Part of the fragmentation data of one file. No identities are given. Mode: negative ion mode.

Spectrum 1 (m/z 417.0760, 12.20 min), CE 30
m/z  intensity
363.0407  1.86
329.0351  2.20
302.9347  1.18
288.9102  2.47
286.9519  1.66
282.1040  2.31
281.1006  21.24
264.9696  3.80
243.9733  1.39
220.9671  2.36
218.9517  3.16
197.0431  12.77
171.0439  4.77
169.0482  8.37
152.9176  4.08
151.0377  2.11
130.0591  5.29
129.0558  100.00
113.0246  3.43
112.9857  3.00
85.0297  2.35
75.0090  2.19

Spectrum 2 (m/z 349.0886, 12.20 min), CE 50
m/z  intensity
219.8454  13.43
202.8869  1.86
184.8764  1.51
176.9047  5.14
175.0356  2.57
174.9992  4.42
169.0482  6.06
146.9668  2.96
131.0095  1.28
130.0592  4.91
129.0558  100.00
118.8993  6.30
92.9201  3.74
91.9122  3.15
90.9044  2.91
85.0658  1.70

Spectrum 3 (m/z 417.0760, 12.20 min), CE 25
m/z  intensity
363.0403  4.96
345.0297  2.64
329.0350  5.36
320.9444  2.46
302.9340  2.21
288.9101  3.70
286.9519  2.08
282.1040  7.38
281.1005  65.58
265.0305  2.37
264.9696  5.91
243.9731  2.12
220.9670  2.96
218.9516  4.58
198.0460  2.19
197.0431  36.43
171.0437  4.53
169.0482  8.00
130.0591  5.26
129.0558  100.00
113.0245  3.62
112.9857  4.10

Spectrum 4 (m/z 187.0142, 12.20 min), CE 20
m/z  intensity
185.0128  1.68
159.0109  1.62
143.9512  2.04
142.9435  17.61
132.9588  1.02
130.0588  3.60
129.0555  100.00
128.9277  1.52
125.8726  1.18
125.0969  1.56
107.0500  1.37
102.9486  5.64
100.9330  3.74
85.0657  1.21
74.9619  11.41

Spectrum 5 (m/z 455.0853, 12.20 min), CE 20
m/z  intensity
396.1787  16.77
388.1005  14.07
387.0971  100.00
386.9923  2.98
344.0742  4.12
343.0709  36.01
320.9735  3.37
318.9073  2.63
304.0432  7.74
303.0824  2.95
303.0398  86.04
279.9706  4.19
275.0448  5.31
259.0133  3.03
257.0346  7.76
255.0913  2.79
242.0126  1.96
235.9808  2.34
190.9874  2.89
172.9769  4.90
171.1027  9.76
129.0559  3.96

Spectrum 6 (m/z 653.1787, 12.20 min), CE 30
m/z  intensity
386.9923  2.75
282.1047  5.08
281.1012  100.00
219.0259  1.20
197.0438  10.83
169.0490  8.88
151.0382  1.97
129.0565  76.51

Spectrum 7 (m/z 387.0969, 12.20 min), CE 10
m/z  intensity
387.0960  100.00
340.9930  1.15
318.9684  1.16
318.9057  0.54
275.0438  1.63
259.0122  0.94
257.0334  2.11
250.9809  0.56
188.9480  0.71
129.0548  1.45

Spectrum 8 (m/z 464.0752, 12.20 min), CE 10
m/z  intensity
464.0735  22.08
375.9178  1.72
328.0033  1.27
327.0004  2.04
313.0330  12.17
312.0296  100.00

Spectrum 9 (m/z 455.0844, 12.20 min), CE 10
m/z  intensity
455.0832  67.92
396.1780  17.14
388.0994  12.65
387.0960  100.00
386.9904  3.55
365.0291  6.73
364.0273  11.19
344.0731  1.89
343.0699  25.56
304.0416  4.62
303.0388  55.62
279.9695  5.68
273.9770  3.28
129.0548  2.84

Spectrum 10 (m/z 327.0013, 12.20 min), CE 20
m/z  intensity
281.8532  1.51
281.0878  6.64
260.0168  6.51
259.0133  100.00
233.0141  2.03
213.0078  8.89
197.0302  1.48
190.9281  1.75
174.9558  13.15
146.9609  31.45
146.9385  2.86
129.0555  4.23

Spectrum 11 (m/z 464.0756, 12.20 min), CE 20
m/z  intensity
333.0410  1.13
313.0335  12.99
312.0299  100.00
260.0169  1.46
259.0136  2.74
240.0452  1.56
231.9674  1.95
218.9512  1.11
187.0142  2.81
178.9201  1.19
174.9557  1.30
129.0555  1.43
92.9277  1.02

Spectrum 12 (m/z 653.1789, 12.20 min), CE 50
m/z  intensity
358.9968  1.28
281.1000  2.29
213.0078  1.73
185.0131  1.47
172.9770  1.05
169.0483  11.00
151.0373  2.64
142.9430  1.02
130.0589  3.30
129.0559  100.00

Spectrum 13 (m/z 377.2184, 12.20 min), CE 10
m/z  intensity
377.2176  100.00
309.9783  1.20
309.0564  0.57
263.9942  0.57
242.0728  0.65
242.0122  0.74
241.0690  6.11
230.9905  0.76
229.9879  0.74
189.0108  1.20
157.0113  1.83

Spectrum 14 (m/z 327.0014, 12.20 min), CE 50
m/z  intensity
281.8532  1.05
213.0079  9.58
203.0235  2.54
185.0131  19.31
169.0355  7.19
160.9765  1.61
147.9642  1.48
146.9610  100.00
129.0556  17.07
120.9617  1.29
118.9662  29.10
116.9282  2.19
102.9488  4.96
58.9588  1.07

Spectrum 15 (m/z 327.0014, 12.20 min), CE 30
m/z  intensity
281.8531  1.42
281.0878  3.11
260.0167  1.16
259.0134  18.81
231.0184  3.35
215.0233  1.07
214.0112  1.41
213.0079  27.93
197.0302  1.68
174.9559  10.16
169.0353  3.63
147.9642  1.50
146.9610  100.00
146.9388  3.39
130.0587  1.23
129.0556  24.23
118.9660  1.40
116.9281  1.34
102.9487  2.97

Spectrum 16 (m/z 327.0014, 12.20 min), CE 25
m/z  intensity
281.8532  2.12
281.0878  7.64
260.0169  4.79
259.0134  75.63
239.1136  1.66
233.0140  2.27
231.0185  4.10
214.0111  1.18
213.0079  27.39
197.0303  2.63
190.9280  1.33
174.9559  18.13
169.0353  2.25
147.9641  1.17
146.9610  100.00
146.9387  5.13
130.0585  1.00
129.0556  18.35
116.9281  1.51
102.9486  2.55

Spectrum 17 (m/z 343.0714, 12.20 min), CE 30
m/z  intensity
315.0759  8.32
297.0655  8.58
290.1001  6.46
289.0968  66.85
271.0863  36.57
255.0914  42.68
243.0913  8.68
241.0757  11.29
234.0375  5.16
233.0342  100.00
231.0186  26.73
215.0236  42.65
214.0114  5.36
213.0080  97.12
205.0393  8.73
203.0237  15.48
187.0286  7.08
187.0062  18.21
185.0131  42.92
141.1282  4.16
129.0557  50.05
118.9663  12.56

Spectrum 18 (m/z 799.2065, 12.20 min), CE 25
m/z  intensity
579.1722  2.82
495.1149  3.51
449.1103  1.07
428.1315  12.05
427.1282  100.00
357.1594  1.02
344.0740  4.84
343.0709  61.96
339.1485  4.73
289.0968  1.23
282.1039  1.12
281.1006  13.76
255.0915  2.74
197.0424  2.00
129.0555  6.31

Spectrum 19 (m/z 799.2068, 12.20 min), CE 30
m/z  intensity
449.1106  2.39
428.1313  11.40
427.1282  100.00
373.1543  6.85
357.1594  3.04
355.1431  3.88
344.0741  5.19
343.0709  68.02
340.1523  1.37
339.1488  19.31
315.0763  1.97
297.0653  3.92
289.0965  5.10
282.1042  1.15
281.1006  9.95
271.0861  4.36
255.0913  11.15
228.9800  1.10
213.0079  1.26
197.0430  2.16
169.0480  2.08
129.0556  15.43

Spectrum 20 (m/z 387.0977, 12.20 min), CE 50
m/z  intensity
257.0340  3.39
255.0183  4.02
205.0392  30.79
203.0236  9.93
187.0286  49.02
186.0163  4.38
185.0131  93.36
169.0113  2.66
167.0143  6.75
162.9923  26.42
146.9610  5.90
144.9817  100.00
144.9595  7.39
142.9661  14.97
142.9436  3.09
140.9986  3.21
138.9293  5.06
130.9661  9.06
130.8750  4.02
129.0556  18.92
128.8779  5.33
112.9855  2.71

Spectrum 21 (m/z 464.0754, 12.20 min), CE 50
m/z  intensity
312.0294  2.77
241.0480  4.52
240.0453  58.45
226.0247  8.56
225.0217  100.00
217.9876  1.92
213.0076  2.02
201.0079  3.69
200.9852  2.56
184.9909  22.36
183.9826  74.71
181.9665  2.45
171.9461  2.69
152.9958  2.92
146.9611  9.52
144.9586  2.10
143.9509  2.38
142.9434  2.65
138.9287  2.14
136.9321  4.17
129.0557  12.62
78.9591  3.32

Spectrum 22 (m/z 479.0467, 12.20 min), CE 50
m/z  intensity
297.0658  4.31
289.0967  11.00
271.0865  11.90
259.0134  5.06
255.0915  8.86
233.0342  15.54
231.0183  8.45
215.0237  19.24
213.0079  58.25
203.0234  3.34
187.0286  3.70
187.0063  7.83
185.0132  25.78
183.9829  2.63
174.9558  2.81
169.0353  12.70
146.9611  100.00
146.9386  2.61
129.0557  53.91
118.9662  6.46
118.8991  4.66
116.9283  4.79

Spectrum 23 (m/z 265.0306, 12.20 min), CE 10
m/z  intensity
265.0302  52.88
221.0406  2.26
220.9669  14.45
219.8450  10.42
219.0247  1.22
218.9512  5.59
198.0461  6.41
197.0428  100.00
172.0466  1.47
171.0436  43.77
169.0478  14.06
151.0371  1.23
129.0555  22.29
118.8987  1.04
112.9854  20.47

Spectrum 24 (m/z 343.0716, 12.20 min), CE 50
m/z  intensity
241.0758  6.91
233.0342  4.86
231.0187  11.25
214.0113  2.42
213.0080  41.89
205.0394  15.14
203.0237  28.15
201.0080  3.31
199.0287  2.98
188.9716  2.96
187.0287  11.54
187.0064  2.41
186.0165  4.56
185.0131  100.00
170.9611  4.74
148.9768  10.19
146.9610  3.65
130.9662  20.56
129.0557  16.76
118.9663  11.66
102.9488  3.20
84.9608  7.95

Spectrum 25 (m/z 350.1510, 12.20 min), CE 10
m/z  intensity
350.1504  100.00
282.1038  1.11
281.1003  1.66
221.0927  0.61

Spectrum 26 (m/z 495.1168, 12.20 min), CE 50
m/z  intensity
297.0656  7.27
289.0968  12.09
271.0864  13.94
261.1021  21.34
255.0915  11.24
243.0915  24.60
241.0758  12.95
233.0344  32.57
231.0186  10.42
227.0966  39.48
215.0238  39.94
213.0081  80.66
205.0394  24.30
203.0237  12.35
187.0289  41.19
187.0067  8.21
186.0164  3.93
185.0132  100.00
184.9902  4.66
158.9609  3.78
129.0558  31.52
118.9663  8.61

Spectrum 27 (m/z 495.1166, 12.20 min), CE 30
m/z  intensity
428.1314  5.86
427.1282  34.52
373.1542  19.96
357.1592  7.21
355.1437  10.55
344.0741  11.09
343.0709  100.00
340.1521  5.22
339.1488  39.99
315.0758  6.49
297.0655  15.45
289.0969  34.96
271.0863  27.93
261.1020  6.98
256.0947  4.62
255.0915  49.76
243.0914  6.42
227.0964  6.00
213.0080  8.59
187.0061  4.89
185.0131  4.56
129.0557  9.05

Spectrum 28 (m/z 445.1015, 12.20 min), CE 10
m/z  intensity
445.1006  100.00
427.1277  0.77
427.0227  1.35
396.1781  0.64
377.0436  2.66
357.9663  1.06
316.0409  7.09
315.0377  61.47
314.0415  2.34
313.0371  0.95
310.0341  0.80
309.0561  1.22
293.0103  1.93
271.9382  5.23
270.9425  1.86
269.9411  3.27
246.9904  1.12
241.0687  1.65
186.9903  1.73
157.0111  1.09
129.0551  1.65

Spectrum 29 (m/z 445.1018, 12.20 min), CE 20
m/z  intensity
445.1013  7.20
357.9664  3.81
316.0407  12.17
315.0381  100.00
314.0410  5.55
313.0379  3.12
293.0107  3.07
271.9386  5.11
271.0482  2.48
270.9432  1.89
269.9416  2.76
243.0532  2.10
241.0689  4.73
214.9859  5.94
212.9813  3.65
202.9855  2.46
186.9908  40.01
186.8732  2.01
184.9752  21.24
157.0114  2.10
129.0555  13.40
86.9384  2.04

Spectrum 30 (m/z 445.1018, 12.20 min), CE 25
m/z  intensity
357.9660  3.84
316.0400  9.84
315.0381  75.49
314.0410  6.74
313.0376  3.85
293.0104  4.99
271.9385  4.52
241.0688  8.80
229.9192  3.52
214.9859  14.84
213.9775  3.80
212.9814  12.20
202.9857  7.06
186.9908  100.00
186.8733  5.97
185.9782  3.20
184.9752  72.46
184.8764  4.53
157.0114  3.70
130.9281  3.62
129.0555  44.43
86.9385  8.55

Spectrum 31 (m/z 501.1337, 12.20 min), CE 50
m/z  intensity
213.0080  1.42
176.9046  1.09
169.0483  8.64
151.0378  1.85
146.9609  1.34
130.0593  4.53
129.0559  100.00

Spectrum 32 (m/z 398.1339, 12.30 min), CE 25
m/z  intensity
398.1336  6.78
355.1103  13.77
354.1070  100.00
336.0970  4.75
310.1172  2.12
297.0860  1.04
257.0932  1.35
204.0668  1.60
172.1058  1.79
171.1027  2.16
160.0769  1.24
149.0335  6.49

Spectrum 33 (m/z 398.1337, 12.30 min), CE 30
m/z  intensity
355.1105  13.54
354.1069  100.00
336.0966  8.09
310.1173  3.95
257.0928  3.73
204.0668  5.47
172.1057  3.88
171.1026  3.06
160.0769  6.29
149.0335  29.86
127.0513  5.09

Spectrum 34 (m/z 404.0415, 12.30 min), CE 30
m/z  intensity
274.9860  6.16
270.9911  4.76
259.0134  1.36
252.9789  1.45
242.0610  2.50
230.9961  9.86
229.9885  5.42
228.9804  19.08
199.0062  4.10
188.0093  5.37
187.0062  100.00
186.9335  8.75
185.9989  3.12
184.9907  8.97
183.9828  3.56
174.9560  5.80
158.0034  1.84
146.9606  3.75
145.9307  6.03
142.9436  3.25
129.0557  11.54
101.9410  6.30

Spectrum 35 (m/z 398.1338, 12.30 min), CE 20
m/z  intensity
398.1334  30.66
355.1104  15.43
354.1071  100.00
336.1324  1.16
336.0966  2.46
172.1063  2.10
171.1025  1.89

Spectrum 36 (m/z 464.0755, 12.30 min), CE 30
m/z  intensity
333.0720  1.85
313.0589  1.98
313.0333  12.39
312.0299  100.00
260.0165  4.30
259.0133  8.79
248.9840  2.05
241.0486  4.30
240.0453  48.10
231.9667  2.96
218.9516  2.00
187.9773  1.66
187.0142  6.08
183.9826  4.29
178.9200  1.90
174.9560  5.56
171.9461  2.39
152.9957  3.89
146.9606  1.97
136.9318  1.67
129.0556  7.17
92.9280  2.83

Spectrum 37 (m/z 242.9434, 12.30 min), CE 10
m/z  intensity
242.9431  1.03
175.9591  3.45
174.9557  100.00
146.9605  1.41

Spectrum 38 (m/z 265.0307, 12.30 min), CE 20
m/z  intensity
265.0304  4.94
221.0406  6.86
220.9670  7.87
219.8450  9.14
219.0249  3.12
198.0462  1.03
197.0428  25.95
193.0458  3.37
177.0510  6.03
172.0468  3.00
171.0436  57.57
130.0588  6.10
129.0555  100.00
118.8989  8.35
112.9854  34.23
68.9956  4.64

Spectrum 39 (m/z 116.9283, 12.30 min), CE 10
m/z  intensity
116.9282  100.00
99.9255  0.59
71.0499  0.53

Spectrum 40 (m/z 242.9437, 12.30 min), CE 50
m/z  intensity
146.9612  55.27
118.9664  100.00
90.9711  3.80
83.9307  1.77

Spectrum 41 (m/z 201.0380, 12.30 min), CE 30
m/z  intensity
172.8855  1.80
130.0871  1.64
90.0276  2.69
89.0242  100.00

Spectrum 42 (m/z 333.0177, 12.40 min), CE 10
m/z  intensity
333.0176  2.67
305.8989  1.61
288.9092  3.72
286.9554  1.75
265.0297  11.09
264.9795  1.48
264.9562  1.77
264.0112  1.44
248.9595  1.76
237.9228  1.95
203.0132  1.14
198.0458  5.00
197.0424  100.00
196.9562  1.14
180.9721  1.91
180.9192  1.10
129.0550  10.30
112.9850  14.31

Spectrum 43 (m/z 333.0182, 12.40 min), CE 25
m/z  intensity
288.9101  8.90
286.9540  2.11
279.0677  2.12
245.8951  1.74
245.0623  3.14
223.0049  1.99
221.0131  11.22
220.9902  3.20
220.9667  1.30
220.9046  5.15
203.0136  4.54
202.9788  1.25
198.0459  1.82
197.0428  35.99
196.8685  1.09
180.9119  2.72
174.9554  3.54
171.0433  1.12
130.0586  4.20
129.0555  100.00
112.9855  14.70
59.0136  2.04

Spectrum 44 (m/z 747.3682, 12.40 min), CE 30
m/z  intensity
747.3666  15.47
729.3568  4.26
561.3042  5.69
504.2820  2.83
469.2053  7.70
462.2354  7.11
416.1780  3.23
405.2142  7.71
399.1720  11.91
398.1682  100.00
354.1779  2.50
341.1467  17.74
299.0998  6.81
287.1363  17.26
284.1253  8.36
276.1721  1.73
242.0787  9.63
240.1356  2.17
185.0573  11.59
184.0734  12.27
167.0464  4.87
128.0358  8.64

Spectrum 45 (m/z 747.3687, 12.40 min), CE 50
m/z  intensity
329.1984  12.37
287.1372  12.55
276.1726  15.48
243.1470  15.28
240.1365  19.57
212.1048  11.68
198.0890  12.54
186.1259  54.59
184.1101  14.27
184.0739  100.00
173.0943  27.71
167.0836  11.63
167.0476  29.44
166.0634  48.32
155.0840  18.30
141.0682  25.24
129.1046  32.35
128.0367  30.96
127.0526  59.42
124.0416  26.22
116.0730  41.65
113.0370  21.41

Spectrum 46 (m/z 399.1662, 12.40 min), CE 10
m/z  intensity
399.1655  100.00
352.9255  1.76
330.9952  4.15
330.8383  1.05
286.9691  0.92
263.0077  2.91
231.0177  0.56
218.9817  0.79
174.9551  0.60

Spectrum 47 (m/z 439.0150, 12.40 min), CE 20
m/z  intensity
371.1348  4.27
371.0264  11.15
370.9224  3.53
327.0008  2.43
320.9455  6.88
304.0431  8.90
303.0398  100.00
302.9351  9.44
260.0170  2.29
259.0136  23.63
235.9260  7.10
233.9462  2.44
219.9853  2.59
218.9825  42.85
188.9492  2.12
174.9558  4.33
172.9768  3.27
145.9306  4.32
112.9856  2.02

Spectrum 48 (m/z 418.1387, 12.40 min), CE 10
m/z  intensity
418.1377  100.00
373.1357  0.58
372.1322  5.22
351.1536  5.31
350.1504  31.59
282.1035  2.12
281.1001  4.08
198.0460  1.05
197.0427  3.60
129.0551  0.56

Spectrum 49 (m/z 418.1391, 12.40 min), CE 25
m/z  intensity
373.1357  1.29
372.1325  10.44
351.1540  19.10
350.1507  100.00
306.1610  2.04
282.1039  1.10
281.1003  1.86
221.0930  9.97
203.0823  2.10
197.0429  1.26
129.0557  4.65

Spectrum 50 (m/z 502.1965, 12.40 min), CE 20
m/z  intensity
502.1954  51.66
434.1029  2.78
373.1357  1.40
372.1327  9.58
351.1540  16.85
350.1507  100.00
304.9137  1.43
282.1039  2.76
281.1005  6.82
197.0428  1.78
174.9558  1.20
130.0589  1.29
129.0556  21.61

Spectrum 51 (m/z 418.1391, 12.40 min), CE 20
m/z  intensity
418.1384  5.50
373.1356  2.18
372.1324  11.47
351.1539  18.52
350.1507  100.00
282.1039  1.30
281.1004  2.27
221.0928  1.43
197.0429  1.68
129.0555  2.17

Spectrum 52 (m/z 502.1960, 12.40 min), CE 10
m/z  intensity
502.1949  100.00
434.8705  1.51
350.1502  3.09
282.1031  1.30
281.0998  4.46
242.9425  0.94
197.0424  0.97
129.0549  0.69

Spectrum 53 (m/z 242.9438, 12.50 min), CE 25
m/z  intensity
175.9592  3.02
174.9561  77.25
147.9643  2.00
146.9612  100.00
118.9659  2.83
88.9878  1.01

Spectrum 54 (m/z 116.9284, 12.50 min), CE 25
m/z  intensity
116.9283  100.00
100.9257  0.82
99.9256  33.64
73.0293  0.62
71.0500  1.64

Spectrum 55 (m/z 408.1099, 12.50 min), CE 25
m/z  intensity
408.1094  9.87
372.1326  2.11
351.1541  17.83
350.1508  100.00
306.1611  1.65
278.9146  1.73
273.0049  1.10
271.9989  4.59
228.0089  4.05
221.0932  8.23
203.0825  1.74
189.0113  1.37
187.0375  1.08
187.0142  1.55
129.0559  3.07

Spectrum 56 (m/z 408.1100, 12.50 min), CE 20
m/z  intensity
408.1092  50.39
372.1321  2.91
351.1539  16.87
350.1507  100.00
281.1005  1.81
278.9147  3.16
273.0044  1.74
271.9987  10.16
259.0133  1.42
228.0087  2.87
189.0111  2.72
188.9490  1.53
187.0140  2.68
174.9560  2.14
129.0556  2.29

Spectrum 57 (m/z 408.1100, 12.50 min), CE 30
m/z  intensity
408.1086  1.36
372.1319  2.43
351.1540  17.04
350.1508  100.00
306.1612  6.16
278.9144  1.53
271.9983  2.64
228.0091  6.12
222.0966  2.78
221.0931  33.35
214.0985  4.60
211.9775  1.66
203.0826  8.47
187.0373  2.18
187.0141  1.66
183.9826  2.69
177.1032  2.51
174.9558  1.88
146.9610  2.00
144.9591  1.38
129.0558  5.91
85.0408  1.56

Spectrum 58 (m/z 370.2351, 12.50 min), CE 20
m/z  intensity
370.2345  100.00
353.2077  0.83
303.0394  1.38
243.1711  0.73
166.9240  0.66
145.9305  0.55

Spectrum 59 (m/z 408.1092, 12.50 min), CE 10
m/z  intensity
408.1084  100.00
362.9748  1.43
362.9321  0.65
350.1500  3.47
281.0995  1.38
278.9138  0.93
273.0024  0.89
271.9980  7.22
189.0104  1.54
188.9482  0.68
187.0134  1.89
174.9552  1.68

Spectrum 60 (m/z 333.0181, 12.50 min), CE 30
m/z  intensity
288.9096  3.46
272.9674  1.35
245.0625  1.24
223.0054  1.64
222.0166  1.48
221.0130  26.51
220.9911  6.96
220.9047  2.48
204.9944  1.50
203.0137  3.37
202.9790  2.28
197.0431  11.58
180.9123  2.40
174.9558  2.29
171.0435  1.51
130.0592  4.38
129.0558  100.00
112.9858  9.74
89.0243  1.31
59.0139  1.29

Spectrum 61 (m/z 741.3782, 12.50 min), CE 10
m/z  intensity
741.3770  100.00

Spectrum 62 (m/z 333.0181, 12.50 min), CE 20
m/z  intensity
305.8989  2.60
288.9100  15.23
286.9537  4.41
279.0676  5.10
277.9049  2.75
265.0305  2.22
264.9803  4.74
264.0114  2.79
261.0580  2.74
245.0622  5.47
237.9232  2.74
221.0129  24.06
220.9895  4.17
220.9043  6.12
203.0134  5.55
198.0461  5.17
197.0429  100.00
196.9566  2.42
174.9554  3.81
130.0586  4.14
129.0556  93.70
112.9855  25.44

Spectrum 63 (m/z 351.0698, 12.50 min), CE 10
m/z  intensity
351.0693  80.66
284.0853  11.44
283.0819  100.00
282.9574  1.05
175.0244  2.96
146.9825  2.20
113.0239  2.64

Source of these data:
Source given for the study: Homo sapiens
Title: Recurrent unidentified spectra of human plasma (consensus spectra)
